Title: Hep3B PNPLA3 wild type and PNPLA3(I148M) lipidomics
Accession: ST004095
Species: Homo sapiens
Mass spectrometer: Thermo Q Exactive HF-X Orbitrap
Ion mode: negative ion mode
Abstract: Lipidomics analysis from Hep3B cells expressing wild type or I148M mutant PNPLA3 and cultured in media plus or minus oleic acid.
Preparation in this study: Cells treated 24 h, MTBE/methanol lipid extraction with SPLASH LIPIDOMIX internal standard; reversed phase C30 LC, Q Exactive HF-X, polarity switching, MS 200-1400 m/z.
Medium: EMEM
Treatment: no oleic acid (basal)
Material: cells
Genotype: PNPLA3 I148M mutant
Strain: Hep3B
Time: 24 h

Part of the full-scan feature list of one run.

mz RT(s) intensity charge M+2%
716.523 662 2.7e6 1 13
856.512 662 5.5e5 1 -
776.149 662 3.8e5 3 -
782.887 662 3.5e5 - -
909.550 663 8.7e6 1 17
720.499 663 1.1e6 1 15
1534.105 664 6.9e5 1 -
840.574 665 5.9e5 1 -
928.606 665 3.3e5 1 -
826.561 666 9.7e7 1 15
826.126 666 3.3e5 3 -
1558.106 667 2.2e6 1 53
894.548 667 1.5e6 1 17
1608.120 667 1.1e6 1 54
1584.121 667 1.0e6 1 -
746.515 667 7.3e5 - -
826.487 668 4.7e5 - -
1635.139 669 4.0e5 - -
751.506 669 3.3e5 - -
761.532 670 3.7e5 - -
688.492 671 1.1e7 1 11
873.549 671 4.8e5 1 -
1420.041 671 3.4e5 1 -
861.550 672 5.7e6 1 17
1634.138 672 3.6e5 - -
787.550 673 6.4e5 - -
920.565 673 4.1e5 1 -
852.576 674 2.3e7 1 16
1567.077 674 4.2e5 1 -
834.529 675 2.2e7 1 17
840.552 676 7.4e5 1 -
749.582 677 4.1e6 1 11
636.482 677 4.6e5 1 -
714.508 678 1.2e7 1 -
1470.052 678 8.7e5 1 60
1546.086 678 4.0e5 1 -
738.509 679 1.1e8 1 12
806.496 679 1.5e6 1 14
1496.069 679 1.3e6 1 52
568.495 679 1.3e6 1 -
